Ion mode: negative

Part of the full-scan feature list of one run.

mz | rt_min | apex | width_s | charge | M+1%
879.612 | 14.76 | 3.0e4 | 62 | - | -
1206.888 | 14.76 | 2.3e4 | 13 | 1 | 77
764.644 | 14.76 | 1.4e4 | 8 | - | -
1248.898 | 14.76 | 1.2e4 | 8 | 1 | 99
1101.890 | 14.79 | 1.3e5 | 25 | 1 | 74
701.509 | 14.79 | 1.2e5 | 17 | - | -
1152.919 | 14.79 | 9.4e4 | 12 | - | -
701.999 | 14.79 | 6.0e4 | 10 | - | -
1238.977 | 14.79 | 4.9e4 | 15 | 1 | 72
688.490 | 14.79 | 4.8e4 | 10 | 2 | 80
1246.959 | 14.79 | 4.8e4 | 15 | 2 | 103
1228.964 | 14.79 | 2.6e4 | 10 | 1 | 75
1199.887 | 14.79 | 2.1e4 | 12 | - | -
1178.930 | 14.79 | 2.0e4 | 30 | - | -
1238.460 | 14.79 | 1.4e4 | 8 | - | -
820.619 | 14.79 | 1.4e4 | 15 | - | -
1068.852 | 14.79 | 1.3e4 | 13 | - | -
906.640 | 14.81 | 1.1e5 | 55 | - | -
714.505 | 14.81 | 9.6e4 | 12 | 2 | 87
1092.864 | 14.81 | 6.7e4 | 12 | 1 | 71
782.653 | 14.81 | 5.4e4 | 18 | 1 | 49
1142.889 | 14.81 | 3.4e4 | 17 | - | -
1018.827 | 14.81 | 1.9e4 | 10 | - | -
1120.892 | 14.81 | 1.8e4 | 10 | - | -
802.658 | 14.81 | 1.8e4 | 55 | - | -
753.022 | 14.81 | 1.5e4 | 12 | - | -
1113.898 | 14.84 | 1.7e5 | 12 | 1 | 70
862.791 | 14.84 | 8.2e4 | 8 | 1 | 62
1210.882 | 14.84 | 2.2e4 | 12 | 1 | 83
1227.954 | 14.84 | 1.7e4 | 7 | - | -
966.875 | 14.84 | 1.6e4 | 7 | - | -
906.854 | 14.84 | 1.5e4 | 7 | - | -
995.818 | 14.87 | 6.3e4 | 12 | 1 | 65
1013.829 | 14.87 | 4.6e4 | 10 | - | -
1021.834 | 14.87 | 4.2e4 | 12 | 1 | 82
794.655 | 14.87 | 4.0e4 | 10 | 1 | 56
1239.461 | 14.87 | 1.8e4 | 10 | 1 | 95
1022.896 | 14.90 | 1.1e5 | 17 | 1 | 57
1083.877 | 14.90 | 7.0e4 | 17 | - | -
1039.845 | 14.90 | 4.3e4 | 10 | 1 | 70
1136.930 | 14.90 | 4.1e4 | 8 | - | -
1082.916 | 14.90 | 3.9e4 | 15 | 1 | 58
1086.892 | 14.90 | 3.6e4 | 28 | - | -
841.674 | 14.90 | 2.8e4 | 40 | - | -
1135.914 | 14.90 | 2.2e4 | 15 | - | -
741.020 | 14.90 | 2.2e4 | 20 | - | -
1059.825 | 14.90 | 2.1e4 | 7 | - | -
850.680 | 14.90 | 1.7e4 | 36 | - | -
1236.898 | 14.90 | 1.6e4 | 8 | - | -
784.664 | 14.90 | 1.6e4 | 35 | 1 | 67
1213.923 | 14.90 | 1.3e4 | 8 | - | -
1148.871 | 14.90 | 1.2e4 | 12 | - | -
1218.958 | 14.90 | 1.1e4 | 7 | - | -
1077.046 | 14.90 | 1.0e4 | 18 | - | -
1166.938 | 14.92 | 1.9e5 | 10 | 1 | 77
1081.856 | 14.92 | 1.2e5 | 10 | 1 | 78
1034.902 | 14.92 | 8.9e4 | 10 | 1 | 69
1072.918 | 14.92 | 7.3e4 | 17 | 1 | 69
1192.953 | 14.92 | 7.1e4 | 10 | 1 | 79
1060.918 | 14.92 | 5.1e4 | 16 | 1 | 73
1120.936 | 14.92 | 2.5e4 | 16 | 1 | 91
1133.940 | 14.92 | 1.7e4 | 31 | - | -
885.546 | 14.92 | 1.5e4 | 82 | 1 | 61
1016.830 | 14.92 | 1.2e4 | 8 | - | -
1054.915 | 14.95 | 2.3e4 | 20 | - | -
1065.157 | 14.98 | 1.8e5 | 8 | 1 | 34
1224.897 | 14.98 | 1.3e5 | 12 | 1 | 82
1144.896 | 14.98 | 8.8e4 | 12 | 1 | 87
1065.196 | 14.98 | 6.4e4 | 8 | 1 | 52
806.655 | 14.98 | 3.8e4 | 10 | 1 | 53
1066.447 | 14.98 | 3.6e4 | 8 | 1 | 48
1066.358 | 14.98 | 3.4e4 | 10 | 1 | 76
1070.862 | 14.98 | 3.1e4 | 20 | 1 | 72
1067.249 | 14.98 | 2.9e4 | 10 | - | -
1066.286 | 14.98 | 2.9e4 | 10 | 2 | 83
1066.604 | 14.98 | 2.8e4 | 10 | 1 | 52
1066.524 | 14.98 | 2.6e4 | 10 | 2 | 187
1162.888 | 14.98 | 2.6e4 | 15 | 1 | 71
1065.647 | 14.98 | 2.5e4 | 10 | - | -
1066.682 | 14.98 | 2.3e4 | 7 | 3 | 209
1065.236 | 14.98 | 2.3e4 | 10 | 3 | 149
1087.895 | 14.98 | 2.1e4 | 41 | - | -
1182.853 | 14.98 | 2.0e4 | 15 | 1 | 87
1065.495 | 14.98 | 1.8e4 | 7 | - | -
1120.834 | 14.98 | 1.7e4 | 10 | 1 | 73
1164.839 | 14.98 | 1.5e4 | 13 | 1 | 91
1065.423 | 14.98 | 1.5e4 | 7 | 3 | 229
1128.826 | 14.98 | 1.3e4 | 8 | - | -
1065.458 | 14.98 | 1.2e4 | 7 | 3 | 277
808.671 | 15.01 | 2.2e5 | 12 | 1 | 53
861.646 | 15.01 | 1.5e5 | 7 | 1 | 58
1116.941 | 15.01 | 1.1e5 | 15 | 1 | 68
780.640 | 15.01 | 7.5e4 | 13 | 1 | 52
824.666 | 15.01 | 6.6e4 | 12 | 1 | 56
1179.941 | 15.01 | 3.2e4 | 15 | 1 | 117
1066.645 | 15.01 | 2.9e4 | 7 | - | -
1065.721 | 15.01 | 2.7e4 | 10 | 1 | 101
1066.242 | 15.01 | 2.5e4 | 10 | 3 | 113
834.630 | 15.01 | 1.9e4 | 23 | - | -
1065.351 | 15.01 | 1.8e4 | 10 | 3 | 141
